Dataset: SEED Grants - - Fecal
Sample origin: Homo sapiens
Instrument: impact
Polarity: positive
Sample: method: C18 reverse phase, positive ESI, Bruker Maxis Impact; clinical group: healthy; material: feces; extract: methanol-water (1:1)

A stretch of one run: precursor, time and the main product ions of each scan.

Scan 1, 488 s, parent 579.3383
(263.0000,100%)
(180.9929,52%)
(235.0048,34%)
(244.9893,20%)
(319.0634,16%)
(264.0037,11%)
(219.0091,10%)
(216.9930,10%)
(237.0568,9%)
(449.2012,8%)
(162.9820,7%)
(199.0043,7%)
(393.1388,6%)
(375.1299,5%)
(577.4152,5%)
(152.9971,5%)
(291.0701,5%)
(576.4205,4%)

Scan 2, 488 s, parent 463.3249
(463.3255,100%)
(461.3306,27%)
(460.3637,2%)
(443.3573,2%)
(460.3107,2%)

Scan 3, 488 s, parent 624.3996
(622.0390,100%)
(540.0152,10%)
(263.0000,4%)

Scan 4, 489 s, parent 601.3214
(601.3214,100%)
(315.1025,43%)
(527.2480,17%)
(545.2584,17%)
(259.0390,17%)
(179.0719,14%)
(499.2516,13%)
(471.1844,11%)
(316.1068,6%)
(546.2620,5%)
(443.1879,5%)
(501.2664,5%)
(528.2509,5%)
(500.2549,3%)
(177.0321,3%)
(472.1898,2%)
(159.0218,2%)
(445.2039,2%)
(427.1917,2%)
(599.4250,2%)
(241.0284,2%)

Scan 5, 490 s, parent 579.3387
(262.9997,100%)
(180.9931,48%)
(235.0049,38%)
(244.9888,18%)
(319.0641,16%)
(264.0038,10%)
(237.0568,9%)
(162.9818,9%)
(219.0092,9%)
(216.9937,8%)
(199.0043,8%)
(375.1278,7%)
(152.9974,7%)
(449.2002,7%)
(393.1384,6%)
(281.0110,4%)

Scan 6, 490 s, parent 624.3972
(622.0391,100%)
(540.0153,10%)
(263.0000,6%)

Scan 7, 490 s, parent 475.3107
(307.1155,100%)
(363.1782,88%)
(251.0516,71%)
(364.1855,25%)
(472.3782,16%)
(308.1180,15%)
(362.2598,12%)
(473.3496,12%)
(252.0533,9%)
(347.2409,7%)
(337.1112,6%)
(419.2482,6%)
(412.3363,5%)
(161.1353,5%)
(385.3560,5%)
(413.3461,5%)
(191.1437,5%)
(307.0656,4%)
(187.1514,4%)
(370.3229,4%)

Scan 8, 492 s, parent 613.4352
(613.4376,100%)
(611.4272,22%)
(317.1790,8%)
(610.4122,5%)
(609.9180,5%)
(611.3529,3%)
(610.3636,3%)
(561.2633,3%)
(431.1251,2%)
(109.1020,2%)
(195.1095,2%)

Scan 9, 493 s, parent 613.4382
(613.4359,100%)
(611.4214,24%)
(317.1781,13%)
(610.4249,5%)
(561.2595,3%)
(609.9086,2%)
(431.1107,2%)
(133.0883,2%)
(180.9963,2%)
(337.1187,2%)
(485.3602,1%)
(184.8942,1%)

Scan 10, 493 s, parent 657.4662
(657.4645,100%)
(655.4479,26%)
(653.9368,6%)
(654.4388,6%)
(519.2657,5%)
(655.3455,4%)
(654.3690,3%)
(653.8939,3%)
(97.1062,3%)
(655.9487,3%)
(305.1635,3%)
(245.1267,3%)

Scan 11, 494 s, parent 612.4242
(612.4253,100%)
(609.4194,15%)
(317.1770,6%)
(609.9164,5%)
(610.4232,5%)
(609.3549,3%)
(269.1413,3%)
(215.1305,2%)
(259.0366,2%)
(179.0720,1%)
(135.1204,1%)
(337.1138,1%)
(180.9939,1%)
(609.8395,1%)
(143.0366,1%)

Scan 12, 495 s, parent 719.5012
(719.5031,100%)
(717.5226,20%)
(306.2838,9%)
(716.4745,9%)
(184.0750,4%)
(716.9738,4%)
(393.2179,2%)
(307.2884,2%)
(419.2414,2%)
(284.2714,1%)
(715.4700,1%)
(283.2688,1%)
(185.0831,1%)

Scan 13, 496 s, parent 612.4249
(612.4248,100%)
(609.4198,5%)
(609.9207,5%)
(317.1755,3%)
(610.4172,3%)
(143.0377,3%)
(609.3536,2%)
(315.1028,2%)
(269.1425,2%)
(259.0378,2%)
(283.2683,2%)
(245.1060,2%)
(610.3680,1%)
(175.1384,1%)
(561.2491,1%)
(275.0372,1%)
(189.0413,1%)
(227.0972,1%)
(417.2507,1%)
(389.2625,1%)
(180.9945,1%)
(610.8994,1%)

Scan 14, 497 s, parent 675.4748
(675.4767,100%)
(673.4954,21%)
(673.4470,8%)
(365.1434,7%)
(672.4741,7%)
(337.1080,3%)
(672.9587,2%)
(184.0789,2%)
(673.9436,1%)
(284.2706,1%)
(349.1820,1%)
(366.1446,1%)

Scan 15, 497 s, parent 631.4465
(631.4484,100%)
(629.4690,14%)
(628.4565,3%)
(629.3648,1%)
(284.2675,1%)
(335.2240,1%)
(333.1699,1%)
(628.4012,1%)
(209.0607,1%)
(133.0998,1%)
(628.9149,1%)

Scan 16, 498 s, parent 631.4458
(631.4495,100%)
(629.4660,14%)
(629.4156,5%)
(335.2264,2%)
(628.4361,2%)
(628.9148,1%)
(283.2688,1%)
(505.2947,1%)
(629.9185,1%)
(284.2773,1%)
(589.3571,1%)
(629.3284,1%)
(305.1621,1%)
(285.2734,1%)
(627.9366,1%)

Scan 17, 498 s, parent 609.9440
(608.4178,100%)
(607.4286,94%)
(283.2655,48%)
(389.2581,38%)
(607.8972,37%)
(563.3770,30%)
(117.0915,26%)
(215.1337,24%)
(157.1038,22%)
(175.1333,20%)
(505.3379,20%)
(313.2089,19%)
(447.2987,18%)
(233.1799,18%)
(265.1227,16%)
(125.1012,16%)
(606.4760,15%)
(317.1790,15%)
(180.9928,14%)
(93.0728,14%)
(417.2472,14%)
(209.0633,13%)

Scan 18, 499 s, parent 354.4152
(354.4151,100%)
(130.1602,7%)

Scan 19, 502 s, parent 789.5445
(789.5450,100%)
(787.5142,4%)
(309.2850,3%)
(786.5428,2%)
(184.0758,2%)
(787.4531,2%)
(337.1129,1%)
(310.2860,1%)
(605.5535,1%)
(786.4944,1%)
(445.2361,1%)
(785.5410,1%)
(475.3175,1%)
(476.3315,1%)
(786.5953,1%)

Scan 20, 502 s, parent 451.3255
(451.3237,100%)
(283.2674,35%)
(407.3371,19%)
(437.3455,18%)
(449.3149,13%)
(137.1361,12%)
(284.2775,12%)

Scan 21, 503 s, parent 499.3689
(499.3681,100%)
(497.3824,13%)
(497.2857,11%)
(226.9551,2%)
(90.9776,2%)
(496.5794,2%)
(441.2210,2%)
(453.3478,2%)
(121.1075,2%)
(496.3551,2%)

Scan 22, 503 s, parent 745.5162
(745.5176,100%)
(743.5129,3%)
(309.2857,2%)
(742.4716,1%)
(310.2883,1%)
(609.2906,1%)
(184.0756,1%)
(743.4274,1%)
(313.2813,1%)
(541.3044,1%)
(429.2884,1%)
(742.0027,1%)

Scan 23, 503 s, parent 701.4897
(701.4913,100%)
(699.4946,2%)
(310.2874,1%)
(698.4738,1%)
(184.0769,1%)
(699.4176,1%)
(309.2816,1%)
(698.4064,1%)
(133.0878,1%)

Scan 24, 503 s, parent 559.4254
(559.4274,100%)
(519.3156,13%)
(520.3203,10%)
(557.4084,8%)
(515.3193,4%)
(557.3596,4%)
(261.1479,4%)
(556.4392,3%)
(133.0888,3%)
(556.3959,3%)
(223.0650,2%)

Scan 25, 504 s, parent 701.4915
(701.4919,100%)
(699.4799,2%)
(184.0776,2%)
(310.2874,1%)
(226.9550,1%)
(698.4711,1%)
(311.2852,1%)
(306.2885,1%)
(309.2854,1%)
(337.1158,1%)

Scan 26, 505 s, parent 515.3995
(515.4012,100%)
(513.3719,10%)
(495.3491,7%)
(477.3429,5%)
(307.1166,3%)
(513.3212,3%)

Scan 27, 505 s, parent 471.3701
(471.3734,100%)
(469.3713,12%)
(307.1196,9%)
(251.0538,6%)
(363.1783,4%)
(453.3506,3%)
(95.0928,3%)
(121.1047,3%)
(203.1803,3%)
(425.3549,2%)
(135.1196,2%)
(407.3362,2%)

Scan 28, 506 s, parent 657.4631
(657.4647,100%)
(655.4449,2%)
(654.4515,2%)
(519.2709,1%)
(310.2894,1%)
(654.3957,1%)
(654.9334,1%)
(655.8974,1%)
(184.0759,1%)

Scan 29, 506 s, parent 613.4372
(613.4382,100%)
(611.4168,19%)
(611.9183,12%)
(317.1763,4%)
(610.4142,1%)
(610.3462,1%)

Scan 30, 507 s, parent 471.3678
(469.3742,100%)
(307.1116,46%)
(363.1821,43%)
(469.3336,42%)
(251.0501,38%)
(435.3357,18%)
(453.3417,18%)
